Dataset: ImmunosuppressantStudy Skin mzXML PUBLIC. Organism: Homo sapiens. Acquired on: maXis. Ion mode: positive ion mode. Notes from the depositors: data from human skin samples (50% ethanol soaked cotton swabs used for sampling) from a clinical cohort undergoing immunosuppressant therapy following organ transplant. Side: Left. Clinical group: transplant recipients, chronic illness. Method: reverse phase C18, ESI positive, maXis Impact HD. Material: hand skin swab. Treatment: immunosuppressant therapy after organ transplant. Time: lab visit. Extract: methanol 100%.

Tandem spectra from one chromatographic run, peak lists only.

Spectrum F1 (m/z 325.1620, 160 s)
175.0415 100
147.0484 23
123.0466 16
181.0324 15
173.0973 14
95.0870 14
323.1459 13
147.0806 12
134.0373 11
119.0517 11
84.0821 9
125.0606 9
189.0634 9
175.0758 9
161.0602 8
163.1088 8
176.0442 8
265.1517 8

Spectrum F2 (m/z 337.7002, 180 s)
133.0877 100
233.0706 89
89.0609 87
251.0820 75
277.0948 74
207.0512 72
175.0230 62
179.0238 62
163.0299 60
181.0413 55
240.1620 54
315.1565 53
240.0941 51
202.0487 48
137.0943 47
183.0689 47
95.0868 46
189.1470 45

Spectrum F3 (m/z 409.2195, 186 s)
409.2197 100
407.2027 24
391.2086 20
149.0993 15
211.0969 15
407.1518 11
105.0721 11
125.1009 11
189.0458 9
291.6839 9
186.0921 8
219.1334 8
235.0695 8
223.0934 7
277.0938 7
292.1262 7
319.1515 7
94.0754 7

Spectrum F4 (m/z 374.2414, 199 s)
119.0533 100
89.0606 75
75.0286 72
133.0925 64
175.0809 39
207.1056 36
137.0622 32
207.1359 32
147.0477 32
95.0830 27
177.1204 27
177.2112 26
145.0650 25
145.1028 25
148.9873 25
151.0386 24
161.1006 23
235.1639 23

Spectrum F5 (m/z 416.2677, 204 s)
119.0531 100
133.0867 70
147.0471 68
89.0614 57
207.1057 56
163.0789 39
103.0221 30
251.1314 21
145.0658 21
177.1131 20
165.0567 16
189.0947 13
191.0727 12
164.0779 11
167.0738 11
77.0060 10
121.0359 10
123.0290 9

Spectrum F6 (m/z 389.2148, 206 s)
389.2147 100
171.0629 12
125.0650 9
331.1829 7
109.0657 6
149.0236 6
245.0691 6
188.0711 5
199.0906 5
183.0990 5
161.0965 5
181.1183 5
298.9455 5
123.0444 5
233.1076 4
239.1416 4
168.0698 4
144.0150 4

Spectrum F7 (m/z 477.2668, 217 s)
477.2661 100
475.2735 11
287.1562 9
127.0759 8
376.1538 8
107.0502 7
201.0972 7
176.0336 7
173.0554 6
207.0816 6
267.0412 6
205.0919 6
205.1290 6
229.0539 6
245.1141 6
189.0199 6
85.0325 6
417.2191 6

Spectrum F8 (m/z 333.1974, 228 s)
218.0968 100
109.1022 93
196.0853 89
207.0553 86
137.0588 85
93.0707 82
133.0853 77
189.0484 66
210.1265 66
105.0705 62
163.1087 59
181.0413 59
277.0949 58
111.0386 57
145.0554 55
153.0694 55
232.9978 55
152.0589 54

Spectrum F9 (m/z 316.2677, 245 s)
212.2011 100
213.2043 17
155.1432 15
85.1023 4

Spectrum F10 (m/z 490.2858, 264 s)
167.0553 100
169.0368 31
149.0433 27
163.0807 24
335.1865 22
147.0462 21
119.0527 20
195.0521 15
133.0876 14
168.0560 13
145.0675 13
89.0618 10
207.1033 10
205.1249 10
227.1273 10
189.0926 9
177.1160 9
177.0418 9

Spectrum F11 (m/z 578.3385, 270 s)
167.0561 100
133.0855 44
147.0480 31
119.0550 28
168.0583 26
149.0450 25
578.3363 22
169.0362 22
89.0612 20
195.0524 17
237.0970 15
207.1044 15
177.0453 14
163.0808 14
177.1116 14
208.1050 14
150.0464 13
462.2577 11

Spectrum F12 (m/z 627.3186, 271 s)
627.3193 100
169.0536 3
168.0548 3
167.0563 2
624.0333 2
119.0499 2
151.0441 2
133.0859 2
150.0442 2
625.3198 2
149.0472 2
198.0577 2
352.9438 2
171.0327 1
267.1247 1
207.1017 1
145.1020 1
275.0781 1

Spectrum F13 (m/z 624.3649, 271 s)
622.0283 100
167.0561 22
540.0059 17
477.9905 7
393.9706 6
558.0145 6
169.0359 6
475.9941 6
89.0611 6
133.0869 5
195.0515 5
149.0455 5
455.9875 5

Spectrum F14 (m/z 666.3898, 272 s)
167.0560 100
133.0874 36
169.0349 34
207.1062 33
149.0457 29
195.0503 25
89.0612 23
163.0788 21
147.0470 20
119.0538 17
177.1121 16
251.1322 16
237.0965 16
666.3896 12
177.0396 11
281.1218 10
168.0557 10
115.0765 9

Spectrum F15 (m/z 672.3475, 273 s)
672.3467 100
167.0564 54
195.0507 46
149.0468 17
119.0525 15
237.0962 10
151.0235 9
221.0684 7
656.3771 7
115.0757 6
169.0340 6
151.1131 6
670.3734 6
168.0587 5
277.1627 5
253.0706 5
307.2066 5
351.2137 5

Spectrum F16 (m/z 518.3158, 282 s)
167.0532 100
99.0454 96
133.0856 82
102.0687 73
463.2791 66
518.3125 63
286.1799 62
199.0988 59
133.1043 58
225.1459 58
105.0680 57
157.1044 57
473.2474 54
179.1062 53
205.0919 53
125.1001 49
283.1492 48
187.1100 47

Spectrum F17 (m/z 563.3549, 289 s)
563.3542 100
561.3405 56
227.1297 30
341.1986 26
245.1336 25
387.1994 21
397.2245 20
169.1248 18
199.0988 18
561.2698 17
143.0726 16
171.1014 15
335.2271 14
371.1381 14
249.1425 14
377.2249 14
379.2500 14
447.2709 14

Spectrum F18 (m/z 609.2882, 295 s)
609.2862 100
607.3523 22
209.0780 21
421.1871 20
105.0720 18
435.1982 17
423.1987 16
197.0786 15
211.0955 14
109.1041 13
237.1154 12
171.0973 12
183.1021 12
369.2410 11
606.3984 11
399.1985 10
123.1194 10
422.1881 10

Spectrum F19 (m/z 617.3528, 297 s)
617.3571 100
540.0046 92
245.1390 81
227.1296 63
599.3442 55
109.1027 55
171.0958 45
415.2320 39
143.1153 38
291.1634 38
615.3478 38
125.0983 36
157.0859 35
247.0241 34
153.0915 34
228.1329 34
85.0875 33
189.1104 33

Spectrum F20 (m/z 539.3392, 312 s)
167.0556 100
195.0508 61
89.0626 35
149.0443 34
169.0354 31
133.0866 30
147.0477 28
509.2813 25
119.0544 24
163.0780 24
177.1274 21
168.0585 21
230.2448 20
193.0707 20
207.1049 18
251.1300 17
148.0488 16
177.1089 16

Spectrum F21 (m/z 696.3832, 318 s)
133.0872 100
207.1052 92
147.0479 72
225.0436 71
119.0535 70
223.0643 66
163.0788 59
251.1316 51
177.1131 50
89.0611 45
189.0958 28
513.3088 26
165.0577 24
233.1204 21
145.0682 21
696.3843 20
115.0759 19
221.1356 19

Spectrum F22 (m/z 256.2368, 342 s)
240.2688 100
241.2703 8
170.1908 7

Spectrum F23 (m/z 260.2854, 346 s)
258.2795 100
240.2683 71
241.2717 31
142.1594 6
226.2496 4
242.2669 4

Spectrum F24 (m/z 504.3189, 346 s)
133.0863 100
239.1490 85
89.0610 50
407.3349 46
177.1117 37
167.0555 29
107.0882 16
169.0378 15
124.9892 14
145.0997 14
151.0943 14
469.3204 14
257.2466 13
207.0499 13
347.2128 13
429.3165 12
265.1546 11
169.1915 11

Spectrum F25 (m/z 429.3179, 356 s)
429.3179 100
109.1020 11
324.3249 10
201.1470 8
289.2368 6
127.1156 6
165.0909 5
138.0693 5
103.0630 5
214.1767 5
225.2332 5
266.1059 5
111.0484 5
139.0768 5
189.1005 5
194.1140 5
393.3517 5
97.1205 5

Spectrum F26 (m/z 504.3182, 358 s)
133.0863 100
239.1476 47
407.3376 39
177.1134 38
89.0614 35
221.1372 17
299.0638 14
145.0696 14
119.0557 13
429.3152 12
313.2190 11
257.2505 11
134.0889 10
408.3368 10
163.0776 9
195.1240 9
283.1760 9
147.0479 9

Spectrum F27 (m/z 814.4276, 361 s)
133.0879 100
207.1055 66
299.0619 55
147.0479 52
89.0610 50
163.0788 44
177.1131 39
119.0533 38
251.1306 38
814.4221 34
189.0944 31
557.3358 26
145.0696 26
233.1200 24
281.0530 23
165.0593 21
295.1540 21
252.1344 20

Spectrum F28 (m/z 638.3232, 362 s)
561.3959 100
133.0869 31
562.3978 19
177.1125 18
539.4133 15
89.0610 11
213.2215 11
556.4409 10
561.3358 9
257.2495 9
163.0790 9
178.1137 8
371.2260 8
301.2689 8
381.2363 8
119.0541 7
221.1409 7
299.0659 6

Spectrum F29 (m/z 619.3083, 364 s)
619.3090 100
540.0058 21
477.9885 11
499.3583 7
558.0170 6
455.9898 6
393.9723 6
475.9940 5
331.9515 4
415.9731 4
351.9589 3
413.9776 2
329.9594 2
309.9540 2
227.1291 2
541.0146 2
457.9799 2
617.3715 2

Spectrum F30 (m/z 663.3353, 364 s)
663.3348 100
543.3851 5
563.4055 3
562.4008 3
561.3939 2
184.0731 2
153.0940 1
227.1227 1
423.2117 1
365.1353 1
203.1798 1
441.2998 1
139.0729 1
161.0956 1
165.0936 1
366.1408 1
447.2856 1
583.3875 1

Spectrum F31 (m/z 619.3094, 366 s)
619.3093 100
540.0040 14
499.3599 8
477.9907 6
455.9882 4
558.0142 4
475.9917 4
393.9702 2
500.3664 2
413.9761 2
541.0099 2
246.9222 2
227.1293 2
331.9522 2
245.9371 1
415.9729 1
351.9612 1
539.3506 1

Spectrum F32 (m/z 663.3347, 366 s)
663.3340 100
543.3864 5
563.4000 4
227.1272 2
544.3891 2
661.4044 2
223.1469 1
562.4008 1
184.0730 1
564.4000 1
661.3414 1
415.2276 1
189.1104 1
243.1241 1
561.3977 1
385.2212 1
239.1368 1
145.0684 1

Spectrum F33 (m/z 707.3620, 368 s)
707.3614 100
606.4251 8
607.4299 7
704.4235 5
587.4103 4
605.4145 3
588.4139 2
705.4196 2
184.0734 2
125.0981 2
133.0845 1
381.2229 1
361.2036 1
215.1015 1
355.2800 1
289.1825 1
175.1091 1
608.4365 1

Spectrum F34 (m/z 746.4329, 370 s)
649.4496 100
650.4518 33
651.4564 11
227.1995 7

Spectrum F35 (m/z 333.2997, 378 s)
240.2685 100
91.0558 69
241.2719 16
119.0870 13
119.0541 12
92.0573 11
95.0902 8
108.0611 7
214.1564 7
148.1185 7
184.9799 7
227.1951 7
233.0283 6

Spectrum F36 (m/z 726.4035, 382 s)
133.0873 100
177.1122 50
119.0538 40
207.1046 36
89.0611 34
147.0491 34
163.0793 25
189.0940 24
223.0649 24
225.0440 21
251.1315 20
145.0696 19
299.0627 16
221.1365 16
701.3384 15
283.1762 14
159.1007 13
115.0764 12

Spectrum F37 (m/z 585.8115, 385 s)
225.0430 100
133.0862 98
119.0535 83
147.0482 70
145.0695 56
89.0610 54
223.0638 53
163.0787 46
177.1137 40
207.1062 39
226.0449 25
189.0967 21
299.0612 21
251.1292 20
207.0360 17
227.0265 16
224.0625 15
208.1099 15

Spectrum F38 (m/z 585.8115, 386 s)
119.0541 100
89.0621 79
225.0446 71
133.0858 59
145.0692 56
147.0502 50
163.0776 36
165.0563 31
177.1138 30
227.0371 28
226.0448 24
195.0543 23
552.7773 22
502.3716 21
119.0178 21
221.1386 21
251.1290 20
183.1428 19

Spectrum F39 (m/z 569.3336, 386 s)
133.0871 100
119.0534 75
225.0417 66
147.0481 57
163.0797 56
89.0613 55
487.3599 53
207.1043 44
177.1139 43
251.1322 41
145.0676 40
286.3097 34
223.0636 33
488.3634 28
189.0949 25
115.0729 24
299.0612 23
251.0562 19

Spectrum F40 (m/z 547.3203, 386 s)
133.0871 100
225.0457 87
223.0634 64
147.0477 63
119.0539 61
163.0797 59
89.0607 57
177.1118 50
207.1061 48
145.0688 46
189.0962 28
299.0593 23
251.1326 23
165.0585 18
121.0317 18
226.0454 15
195.0541 14
205.1254 14

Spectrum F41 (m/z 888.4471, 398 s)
133.0867 100
207.1057 78
147.0480 58
251.1313 56
163.0795 52
119.0536 50
888.4459 45
89.0612 40
355.0693 38
177.1126 35
557.3327 30
189.0943 27
145.0687 21
159.1028 17
115.0768 17
295.1551 16
233.1208 16
356.0703 13

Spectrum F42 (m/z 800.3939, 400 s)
133.0869 100
207.1050 98
147.0482 84
119.0533 83
163.0789 76
251.1315 62
89.0611 50
177.1126 44
355.0706 35
469.2816 31
189.0950 31
800.3925 23
159.1017 21
285.0105 21
145.0681 17
233.1210 17
115.0756 17
356.0705 15

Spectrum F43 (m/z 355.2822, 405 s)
355.2810 100
254.1362 6
353.3508 6
220.1338 5
105.0701 5
137.1306 5
81.0720 4
245.2282 4
340.3515 3

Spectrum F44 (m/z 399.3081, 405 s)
399.3074 100
296.2937 12
397.3907 3
107.0871 3
121.1030 2
310.3038 2
89.0772 2
379.2151 2
105.0762 2
187.1425 2
209.9890 2
83.0899 2
151.0754 2
364.3899 2
93.0737 1
161.1395 1
309.2874 1
383.2774 1

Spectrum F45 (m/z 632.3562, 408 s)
133.0871 100
177.1132 61
89.0617 48
299.0623 41
221.1384 26
119.0541 21
283.1768 16
189.0956 16
178.1178 15
479.2427 15
145.0670 15
134.0886 13
167.0554 13
147.0476 11
281.0508 11
300.0616 11
199.0966 10
159.1052 10

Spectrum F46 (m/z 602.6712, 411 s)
133.0864 100
177.1126 65
89.0610 51
299.0617 43
283.1747 25
119.0524 24
145.0687 23
221.1420 19
301.0602 19
124.0808 18
207.1022 15
281.0510 15
195.0498 14
109.1028 14
163.0800 13
178.1187 13
419.2245 11
300.0620 11

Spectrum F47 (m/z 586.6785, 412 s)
133.0861 100
177.1120 98
89.0611 74
299.0623 43
119.0540 41
167.0563 35
283.1736 30
163.0802 29
221.1385 28
183.1051 26
145.0696 25
87.0447 25
147.0535 21
207.1062 19
479.2441 18
225.0408 17
281.0473 16
159.0986 16

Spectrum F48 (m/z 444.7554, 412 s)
121.1043 100
191.1793 85
145.0997 73
165.1293 62
273.2597 61
137.1329 58
213.1593 55
123.0455 53
133.0846 53
195.0926 53
97.0659 52
109.1008 52
247.2345 52
291.0347 52
111.1194 50
101.0589 48
157.0894 48
203.1459 48

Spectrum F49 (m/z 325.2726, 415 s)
186.2225 100
184.2053 59
177.0946 40
109.1023 37
91.0559 36
99.1068 35
95.0885 32
137.0606 31
80.0557 30
187.2255 24

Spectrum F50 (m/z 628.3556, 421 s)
133.0867 100
119.0534 86
147.0479 82
299.0616 77
207.1054 63
89.0609 54
163.0795 47
177.1131 38
251.1310 30
167.0562 27
145.0687 26
189.0946 26
195.0510 25
300.0626 22
281.0522 21
297.0824 14
301.0589 14
115.0752 13

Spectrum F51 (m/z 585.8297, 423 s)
119.0534 100
299.0617 77
133.0864 74
147.0485 69
207.1049 68
163.0793 57
89.0610 56
251.1305 40
145.0683 31
177.1136 31
167.0567 31
300.0611 24
301.0594 22
189.0946 20
281.0514 17
149.0465 17
195.0516 17
225.0453 16

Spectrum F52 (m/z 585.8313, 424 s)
299.0634 100
119.0533 93
133.0876 93
89.0609 85
163.0790 72
147.0486 72
207.1056 60
177.1143 34
300.0641 32
145.0677 32
251.1323 28
167.0571 27
191.0749 27
189.0945 26
195.0498 26
281.0527 23
301.0638 22
225.0432 20

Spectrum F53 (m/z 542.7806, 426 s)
119.0530 100
133.0868 81
147.0480 74
299.0623 69
89.0614 44
163.0794 43
207.1049 42
167.0561 32
145.0698 26
177.1130 19
195.0515 19
165.0582 16
189.0945 16
281.0519 16
75.0283 15
225.0445 15
300.0622 15
120.0550 14

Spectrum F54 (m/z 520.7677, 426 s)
119.0537 100
299.0623 90
133.0879 55
163.0791 54
89.0611 52
147.0481 46
167.0564 41
207.1037 37
189.0958 36
195.0505 35
145.0691 32
177.1131 24
225.0431 23
281.0496 23
441.3488 20
75.0264 18
251.1283 18
301.0620 17

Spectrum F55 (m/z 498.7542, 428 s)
119.0539 100
207.1050 88
89.0618 73
133.0865 57
281.0520 51
163.0786 45
177.1119 44
147.0494 41
101.0632 33
299.0629 32
195.0493 30
261.1338 28
209.1196 27
111.0980 27
225.0450 27
320.1611 27
215.0957 26
305.1659 25

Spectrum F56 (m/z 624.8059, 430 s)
622.0279 100
623.0302 21
133.0867 20
177.1131 16
540.0045 12
89.0611 9
477.9899 6
283.1768 6
558.0154 6
475.9937 6
221.1414 5
393.9697 4

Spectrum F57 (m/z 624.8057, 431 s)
622.0295 100
623.0338 20
540.0062 12
477.9895 10
177.1127 7
133.0882 6
558.0178 4

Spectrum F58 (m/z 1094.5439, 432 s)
133.0873 100
1094.5444 89
207.1054 83
177.1130 62
147.0483 58
251.1314 54
689.4117 46
163.0793 45
119.0529 40
89.0611 37
359.0301 34
189.0958 31
223.0645 24
159.1026 21
233.1194 21
221.1396 17
295.1566 16
115.0774 16

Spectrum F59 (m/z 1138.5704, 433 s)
1138.5649 100
133.0867 97
177.1133 77
251.1320 72
207.1048 64
359.0299 49
119.0544 48
147.0482 44
189.0951 42
89.0608 42
233.1212 36
163.0796 35
733.4349 32
295.1575 32
223.0646 28
159.1039 27
445.1378 27
115.0779 27

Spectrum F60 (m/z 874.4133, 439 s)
133.0871 100
207.1053 96
119.0531 92
147.0479 77
163.0797 72
251.1307 47
177.1129 41
89.0615 27
159.1029 27
469.2834 26
189.0954 26
359.0301 24
874.4105 24
233.1214 19
145.0691 18
223.0657 18
191.0738 15
427.2350 14
